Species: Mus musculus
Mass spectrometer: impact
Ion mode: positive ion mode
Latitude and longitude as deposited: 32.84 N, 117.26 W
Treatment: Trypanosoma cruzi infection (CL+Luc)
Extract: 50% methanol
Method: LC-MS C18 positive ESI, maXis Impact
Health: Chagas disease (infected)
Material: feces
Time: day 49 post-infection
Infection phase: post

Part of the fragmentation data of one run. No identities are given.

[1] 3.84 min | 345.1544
{"x": [273.1350, 345.1544, 287.1502, 274.1371, 147.1230, 120.0877, 184.1384, 227.0876, 107.0917, 145.1059, 299.1061, 166.0889, 159.0972, 215.0978, 215.1285], "y": [1000, 956, 159, 105, 75, 62, 59, 58, 53, 53, 53, 44, 43, 41, 41]}

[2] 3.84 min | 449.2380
{"x": [377.2175, 449.2375, 378.2195, 180.1070, 308.1200, 325.1492, 202.0907, 159.0956, 164.0753, 379.2213], "y": [1000, 879, 213, 91, 66, 60, 48, 43, 41, 40]}

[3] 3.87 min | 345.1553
{"x": [345.1560, 273.1344, 274.1406, 287.1527, 107.0910, 131.0901, 159.1241, 133.1090, 105.0774, 143.0918, 327.1010, 95.0547, 123.0884, 86.1039, 124.0807, 110.0763, 147.1222, 123.0522], "y": [1000, 916, 185, 172, 66, 62, 58, 57, 50, 47, 46, 45, 43, 43, 40, 39, 38, 38]}

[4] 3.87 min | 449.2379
{"x": [377.2183, 449.2382, 378.2178, 159.0982, 164.0756, 180.1067, 120.0863, 308.1162, 124.0809, 379.2194], "y": [1000, 894, 173, 75, 67, 66, 62, 54, 49, 46]}

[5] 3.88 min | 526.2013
{"x": [526.2012, 180.1082, 481.2682, 350.1754, 523.2621, 150.0625, 218.1081, 110.0765, 120.0861, 136.0816, 524.2771, 86.1043, 400.2722, 148.0085, 156.0860, 322.1780, 468.1581, 524.3249], "y": [1000, 40, 32, 27, 27, 26, 22, 22, 22, 20, 20, 19, 18, 18, 18, 17, 16, 16]}

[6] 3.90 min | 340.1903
{"x": [164.0761, 181.1021, 136.0819, 323.1623, 165.0759, 277.1573, 138.0977, 124.0818, 137.0851, 182.0866, 133.1069, 340.1888, 119.0895, 294.1876, 165.1071, 182.1053, 166.0814, 148.0835], "y": [1000, 643, 368, 361, 305, 159, 147, 146, 134, 114, 108, 107, 87, 77, 65, 63, 60, 57]}

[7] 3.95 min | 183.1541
{"x": [72.0887, 174.9919, 136.0813, 156.0115, 91.0610], "y": [1000, 167, 76, 54, 47]}

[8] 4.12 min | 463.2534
{"x": [463.2542, 391.2330, 392.2368, 156.0824, 344.1773, 110.0784, 150.0640], "y": [1000, 865, 224, 96, 79, 55, 48]}

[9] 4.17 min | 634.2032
{"x": [536.2370, 537.2399, 534.2207, 554.2482, 538.2372], "y": [1000, 326, 115, 93, 77]}

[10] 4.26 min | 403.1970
{"x": [331.1758, 403.1966, 332.1787, 345.1937, 273.1709], "y": [1000, 858, 146, 103, 99]}

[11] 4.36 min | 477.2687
{"x": [477.2688, 405.2482, 406.2511, 369.1980, 351.1887, 247.0892], "y": [1000, 756, 172, 53, 53, 35]}

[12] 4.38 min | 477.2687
{"x": [477.2690, 405.2484, 406.2525, 351.1881, 369.1973], "y": [1000, 834, 185, 45, 45]}

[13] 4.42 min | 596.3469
{"x": [344.1754, 343.1687, 345.1785, 593.3339, 468.2510, 469.2575, 594.3378, 470.2656, 346.1816], "y": [1000, 459, 350, 339, 190, 180, 171, 161, 49]}

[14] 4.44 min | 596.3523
{"x": [344.1754, 343.1685, 345.1790, 593.3334, 470.2658, 468.2512, 469.2572, 594.3370, 462.2697, 471.2700, 346.1825, 596.3524], "y": [1000, 472, 387, 339, 228, 188, 181, 173, 65, 53, 52, 46]}

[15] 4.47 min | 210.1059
{"x": [154.0814, 133.0235, 174.0968, 151.0341, 115.0132, 117.0389, 145.0341, 149.0655, 191.0633, 134.0673, 125.0605, 105.0459, 149.0168, 112.9979, 89.0452, 131.0074, 114.0486, 134.0423], "y": [1000, 724, 487, 465, 410, 362, 353, 298, 276, 260, 255, 210, 206, 203, 198, 190, 189, 189]}

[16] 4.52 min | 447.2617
{"x": [447.2591, 375.2377, 376.2409, 445.2566, 140.1129, 369.1991, 110.0781, 124.0816, 156.0816], "y": [1000, 986, 232, 114, 48, 48, 46, 46, 45]}

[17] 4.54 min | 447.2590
{"x": [375.2381, 447.2591, 376.2412, 445.2584], "y": [1000, 889, 213, 64]}

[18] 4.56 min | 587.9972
{"x": [343.1686, 344.1732, 466.2354, 467.2415], "y": [1000, 183, 90, 63]}

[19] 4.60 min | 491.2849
{"x": [491.2846, 419.2646, 420.2687, 369.1999, 351.1880, 489.3146, 387.2091], "y": [1000, 792, 211, 83, 64, 43, 34]}

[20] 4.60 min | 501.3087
{"x": [245.1694, 217.1748, 273.1638, 98.1029, 134.1028, 126.0278, 246.1720, 462.2707, 337.2552, 132.0866, 116.0777, 319.2461, 218.1770, 229.1594, 463.2726, 209.1370, 147.1223, 86.1032], "y": [1000, 611, 553, 254, 218, 214, 190, 188, 181, 181, 151, 115, 112, 106, 101, 101, 100, 92]}

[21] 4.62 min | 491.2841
{"x": [491.2850, 419.2642, 420.2673, 369.1971], "y": [1000, 791, 179, 43]}

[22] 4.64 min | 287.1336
{"x": [199.9947, 181.9848, 162.1175, 85.0356, 163.9739, 218.0033, 144.1076, 107.0922, 271.1218, 145.1064, 131.0917, 223.1202, 105.0776, 224.1305, 229.0804, 243.0953, 143.0905, 95.0926], "y": [1000, 819, 526, 409, 287, 280, 234, 135, 107, 97, 95, 90, 88, 84, 82, 76, 74, 71]}

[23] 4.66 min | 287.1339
{"x": [199.9942, 181.9842, 162.1177, 85.0358, 218.0046, 163.9738, 223.1211, 229.0811, 81.0775, 144.1105, 133.1063, 107.0924, 145.1082, 157.1087, 143.0911, 175.0308, 119.0917, 121.1072], "y": [1000, 756, 429, 387, 367, 284, 134, 127, 122, 121, 103, 96, 93, 93, 83, 80, 77, 74]}

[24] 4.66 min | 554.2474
{"x": [554.2474, 148.0093, 536.2369, 498.2122, 373.2010, 551.3587, 288.1969, 396.1847, 428.2109, 453.2987, 537.2413, 455.3151, 518.2260, 500.2168, 551.3000, 144.1086, 538.2388, 432.2769], "y": [1000, 190, 94, 59, 59, 30, 27, 26, 25, 24, 24, 19, 18, 16, 16, 15, 13, 12]}

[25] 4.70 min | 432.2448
{"x": [429.2635, 430.2671, 369.1989, 216.1098, 351.1883, 145.1072, 242.1268, 308.1534, 300.1302, 147.1230, 170.1058, 293.2156, 139.1170, 414.2388, 160.0489, 361.2194, 309.1227, 157.1068], "y": [1000, 556, 334, 332, 241, 232, 219, 213, 204, 200, 195, 195, 191, 187, 183, 183, 178, 174]}

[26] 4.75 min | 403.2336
{"x": [331.2125, 403.2328, 366.3048, 401.3380, 383.3288, 332.2167, 348.2927, 384.3170, 365.3201, 95.0929, 367.3058, 369.2438, 351.2347, 242.1782, 109.1070, 72.0892, 145.1069, 93.0763], "y": [1000, 766, 357, 237, 219, 176, 140, 126, 120, 96, 95, 82, 79, 77, 69, 68, 65, 62]}

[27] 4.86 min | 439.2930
{"x": [131.0758, 137.0651, 123.0502, 103.0820, 277.1831, 308.0716, 351.0909, 85.0348, 239.1247, 353.2515, 174.0979, 147.1232, 163.0811, 249.1891, 355.2687, 203.1177, 278.1890, 132.0802], "y": [1000, 595, 359, 330, 294, 208, 205, 197, 161, 150, 140, 127, 127, 124, 118, 112, 106, 104]}

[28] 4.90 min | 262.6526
{"x": [224.1299, 170.0835, 107.0919, 105.0764, 206.1189, 145.1059, 131.0908, 147.1228, 203.0642, 133.1071, 159.1221, 91.0612, 217.0793, 177.0919, 215.1229, 193.0437, 119.0910, 223.1203], "y": [1000, 826, 619, 590, 581, 556, 522, 468, 460, 452, 447, 432, 411, 405, 393, 378, 358, 345]}

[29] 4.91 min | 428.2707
{"x": [353.2495, 355.2653, 373.2760, 354.2553, 371.2600, 159.1219, 411.2253, 133.1066, 145.1056, 147.1233, 247.1732, 199.1544, 161.1373, 356.2689, 372.2647, 261.1863, 213.1678, 211.1525], "y": [1000, 839, 544, 453, 439, 397, 342, 275, 272, 269, 265, 258, 257, 255, 250, 248, 212, 206]}

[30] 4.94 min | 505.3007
{"x": [505.3006, 433.2793, 434.2833, 447.2953, 100.0820, 355.2657, 503.2992, 503.3335, 489.3684, 118.0933, 147.1225, 337.2553, 173.1376], "y": [1000, 443, 121, 76, 71, 42, 38, 31, 22, 20, 20, 19, 18]}

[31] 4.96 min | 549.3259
{"x": [549.3266, 477.3056, 547.3627, 478.3101, 546.3431, 381.3158, 455.3167, 463.2142, 355.2649, 445.2066, 479.3109, 399.3273, 427.1947], "y": [1000, 310, 151, 83, 27, 26, 23, 20, 19, 16, 16, 15, 13]}

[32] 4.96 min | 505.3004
{"x": [505.3002, 433.2789, 447.2946, 503.3329, 434.2820, 355.2669, 100.0830, 447.2542, 448.2999, 147.1212, 149.1012, 356.2685, 337.2569, 373.2757, 429.2325, 107.0917, 187.1535, 133.1070], "y": [1000, 232, 104, 77, 70, 62, 32, 30, 29, 26, 23, 23, 23, 22, 21, 20, 20, 20]}

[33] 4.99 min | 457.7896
{"x": [389.2539, 149.1009, 390.2574, 355.2661, 387.2353, 447.2432, 431.2699, 159.1238, 131.0775, 429.2339], "y": [1000, 185, 105, 105, 78, 77, 69, 63, 58, 53]}

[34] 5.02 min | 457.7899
{"x": [389.2541, 149.1015, 355.2680, 131.0749, 390.2570, 447.2455, 147.1214, 387.2396, 445.2121, 159.1258, 455.2583, 431.2658, 121.1069], "y": [1000, 125, 107, 81, 78, 76, 59, 57, 57, 54, 52, 47, 40]}

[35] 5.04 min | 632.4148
{"x": [355.2671, 465.2546, 373.2769, 447.2444, 356.2688, 481.2488, 632.4150, 483.2648, 445.2289, 337.2563, 463.2393, 466.2581, 429.2329, 374.2799, 159.1221, 448.2487, 353.2511, 161.1381], "y": [1000, 476, 354, 311, 249, 244, 165, 140, 138, 136, 130, 122, 119, 104, 103, 98, 83, 74]}

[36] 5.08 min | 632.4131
{"x": [481.2493, 355.2662, 353.2510, 445.2282, 463.2386, 371.2613, 373.2769, 335.2407, 482.2521, 426.2569, 356.2693, 465.2532, 354.2543, 417.2513, 427.2181, 408.2458, 446.2320, 447.2429], "y": [1000, 901, 712, 607, 489, 343, 323, 276, 260, 237, 222, 187, 176, 163, 151, 146, 140, 124]}

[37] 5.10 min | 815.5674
{"x": [353.2507, 355.2661, 371.2611, 389.2716, 373.2765, 354.2540, 335.2405, 356.2694, 407.2819, 390.2749, 372.2644, 374.2801, 271.1732, 245.1575, 337.2552, 336.2432, 391.2837, 317.2301], "y": [1000, 646, 489, 484, 482, 268, 235, 157, 141, 135, 130, 128, 125, 93, 69, 59, 43, 41]}

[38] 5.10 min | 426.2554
{"x": [353.2514, 335.2402, 371.2610, 354.2536, 245.1576, 317.2296, 355.2642, 271.1731, 336.2440, 409.2084, 225.1688, 159.1222, 372.2650, 227.1475, 145.1060, 197.1374, 157.1074, 243.1421], "y": [1000, 457, 323, 254, 152, 145, 145, 134, 122, 114, 96, 93, 90, 85, 83, 81, 78, 74]}

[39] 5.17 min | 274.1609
{"x": [224.1297, 215.1245, 105.0767, 196.0978, 233.1349, 107.0920, 206.1186, 159.1211, 203.1076, 91.0614, 190.0998, 95.0916, 205.1156, 93.0762, 157.1055, 203.0645, 133.1084, 269.1106], "y": [1000, 599, 281, 224, 222, 195, 193, 184, 170, 159, 152, 147, 134, 125, 119, 117, 113, 112]}

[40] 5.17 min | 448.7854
{"x": [447.2444, 355.2666, 429.2335, 159.1226, 445.2301, 124.0815, 356.2708, 430.2366, 446.2770, 411.2244, 373.2782, 140.1131, 337.2582, 147.1243, 161.1379, 427.2200, 135.1228, 95.0931], "y": [1000, 258, 250, 124, 117, 94, 83, 79, 73, 67, 67, 62, 59, 58, 55, 53, 52, 50]}

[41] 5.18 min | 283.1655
{"x": [224.1296, 215.1241, 206.1190, 233.1346, 159.1231, 95.0923, 200.1188, 196.1035, 145.1068, 133.1071, 271.1234, 105.0758, 197.1142, 81.0777, 107.0927, 119.0929, 178.1048, 269.1107], "y": [1000, 648, 297, 286, 189, 170, 125, 122, 121, 120, 113, 107, 105, 104, 103, 97, 95, 93]}

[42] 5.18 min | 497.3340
{"x": [131.0765, 149.1010, 103.0820, 466.2609, 189.1331, 355.2666, 132.0784, 466.3211, 465.2558, 117.0974, 435.2492, 447.2399, 337.2590, 85.0725, 203.1505, 305.2192, 135.1229, 479.2552], "y": [1000, 348, 271, 103, 89, 80, 76, 69, 66, 62, 58, 58, 56, 54, 51, 46, 45, 45]}

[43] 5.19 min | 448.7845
{"x": [447.2442, 429.2339, 355.2669, 445.2272, 159.1231, 124.0820, 446.2748, 161.1391, 430.2361, 427.2166, 411.2218, 145.1071, 140.1116, 147.1228, 337.2552, 356.2696, 133.1061, 195.1429], "y": [1000, 292, 286, 128, 112, 84, 82, 72, 71, 69, 68, 67, 64, 62, 61, 59, 54, 53]}

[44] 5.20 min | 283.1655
{"x": [224.1293, 215.1244, 206.1192, 233.1344, 200.1186, 196.0996, 159.1223, 105.0767, 95.0926, 145.1073, 190.0992, 157.1065, 269.1114, 147.1226, 133.1081, 187.1085, 197.1125, 203.1058], "y": [1000, 650, 357, 282, 167, 161, 141, 137, 131, 125, 118, 110, 108, 104, 103, 99, 94, 93]}

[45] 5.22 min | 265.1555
{"x": [224.1295, 215.1248, 223.1219, 206.1187, 95.0928, 233.1342, 232.1260, 159.1217, 105.0765, 145.1066, 133.1060, 93.0768, 147.1224, 107.0933, 131.0913, 161.1368, 119.0908, 196.1024], "y": [1000, 687, 322, 301, 292, 285, 279, 260, 250, 228, 222, 217, 206, 178, 175, 164, 147, 147]}

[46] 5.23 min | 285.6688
{"x": [224.1292, 215.1240, 206.1192, 233.1351, 159.1219, 196.0991, 197.1132, 200.1184, 145.1067, 95.0930, 147.1221, 271.1245, 203.1055, 161.1379, 269.1099, 133.1071, 187.1100, 105.0756], "y": [1000, 698, 330, 294, 156, 124, 123, 107, 88, 88, 87, 86, 85, 84, 77, 77, 74, 72]}

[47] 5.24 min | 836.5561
{"x": [431.2790, 429.2634, 632.4139, 632.9159, 432.2823, 633.4175, 430.2665, 355.2656, 373.2760, 631.4051, 633.9184], "y": [1000, 489, 320, 264, 199, 130, 125, 90, 64, 45, 42]}

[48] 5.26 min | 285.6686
{"x": [224.1294, 215.1244, 206.1191, 233.1349, 159.1229, 196.1004, 200.1187, 161.1373, 187.1104, 105.0769, 95.0924, 242.1403, 119.0919, 133.1074, 197.1132, 271.1248, 269.1087, 145.1064], "y": [1000, 734, 381, 339, 156, 150, 142, 120, 109, 107, 106, 94, 93, 93, 92, 88, 86, 85]}

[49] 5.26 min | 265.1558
{"x": [224.1293, 215.1244, 223.1215, 206.1201, 159.1219, 232.1273, 214.1151, 233.1309, 147.1231, 95.0914, 196.0995, 205.1102, 200.1194, 105.0760, 145.1063, 119.0915, 157.1071, 241.1313], "y": [1000, 550, 545, 416, 361, 323, 281, 281, 246, 243, 225, 200, 197, 186, 170, 170, 167, 166]}

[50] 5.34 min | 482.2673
{"x": [335.1930, 353.2038, 176.1123, 289.1947, 317.1829, 241.1597, 188.1495, 354.2025, 336.1969, 158.1012, 279.1761, 169.1387, 465.2567, 162.1154, 245.1672, 86.1046, 290.1989, 160.0825], "y": [1000, 653, 388, 340, 245, 208, 151, 128, 119, 95, 85, 83, 79, 78, 75, 62, 61, 61]}

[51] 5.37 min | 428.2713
{"x": [355.2664, 356.2699, 411.2228, 373.2766, 213.1682, 159.1222, 247.1738, 147.1226, 245.1583, 145.1069, 199.1529, 161.1384, 412.2266, 261.1884, 393.2126, 337.2554, 227.1838], "y": [1000, 270, 187, 150, 78, 76, 74, 70, 64, 63, 57, 54, 53, 47, 47, 43, 42]}

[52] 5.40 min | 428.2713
{"x": [355.2667, 356.2697, 411.2228, 373.2782, 245.1574, 213.1681, 159.1231, 147.1226, 199.1529, 145.1071, 393.2130, 227.1846, 337.2556, 357.2733], "y": [1000, 271, 161, 69, 65, 65, 57, 55, 52, 46, 42, 41, 41, 40]}

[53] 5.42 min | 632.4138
{"x": [355.2661, 465.2540, 356.2691, 447.2436, 373.2765, 466.2573, 483.2647, 448.2471, 374.2806, 357.2723], "y": [1000, 509, 306, 183, 164, 144, 101, 54, 48, 41]}

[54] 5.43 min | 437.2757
{"x": [355.2654, 356.2693, 409.1848, 427.1917, 267.2075, 407.1648, 204.1794, 339.2292, 410.1899, 434.2865, 159.1220, 147.1238, 245.1614, 428.1966, 408.1851, 145.1063, 199.1531, 119.0911], "y": [1000, 371, 366, 256, 145, 128, 123, 93, 89, 83, 80, 76, 75, 74, 69, 67, 60, 60]}

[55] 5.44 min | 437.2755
{"x": [355.2651, 356.2690, 409.1831, 427.1922, 407.1708, 267.2122, 147.1228, 434.2844, 245.1589, 204.1810, 199.1519, 429.2324, 428.1958, 227.1821, 253.1990, 357.2767, 254.2057, 410.1857], "y": [1000, 321, 314, 246, 136, 110, 108, 108, 88, 88, 87, 78, 75, 74, 66, 66, 65, 63]}

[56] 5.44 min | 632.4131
{"x": [355.2659, 465.2538, 356.2693, 447.2444, 373.2758, 466.2582, 483.2639, 448.2464, 374.2799, 357.2719], "y": [1000, 507, 288, 197, 161, 143, 92, 54, 49, 41]}

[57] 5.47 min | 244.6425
{"x": [224.1297, 170.0830, 105.0762, 107.0918, 97.9746, 206.1198, 145.1066, 203.0629, 159.1226, 215.1247, 197.1100, 91.0606, 196.0980, 233.1350, 81.0770, 169.0754, 177.0903, 115.9843], "y": [1000, 539, 427, 424, 385, 333, 310, 291, 282, 282, 273, 272, 254, 251, 247, 232, 229, 221]}

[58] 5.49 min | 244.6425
{"x": [224.1294, 170.0833, 105.0767, 107.0919, 97.9745, 215.1237, 206.1190, 233.1342, 196.0981, 183.0914, 203.0643, 131.0914, 81.0775, 119.0914, 145.1065, 203.1060, 91.0610, 197.1089], "y": [1000, 447, 385, 341, 329, 291, 263, 256, 254, 246, 241, 238, 204, 202, 199, 198, 197, 188]}

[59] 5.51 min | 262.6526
{"x": [224.1290, 170.0829, 233.1347, 215.1255, 197.1102, 206.1197, 107.0916, 105.0770, 169.0769, 81.0775, 183.0919, 196.1005, 159.1216, 97.9738, 145.1054, 177.0928, 175.0326, 157.1070], "y": [1000, 445, 396, 344, 241, 235, 227, 202, 200, 185, 168, 165, 159, 155, 148, 142, 117, 115]}

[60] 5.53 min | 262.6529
{"x": [224.1291, 233.1346, 215.1235, 170.0847, 206.1179, 203.0639, 107.0919, 105.0768, 119.0923, 197.1108, 203.1065, 97.9747, 169.0751, 190.0980, 196.0990, 183.0905, 176.0830, 177.0897], "y": [1000, 390, 352, 289, 203, 201, 182, 169, 161, 159, 156, 149, 138, 135, 133, 131, 127, 126]}
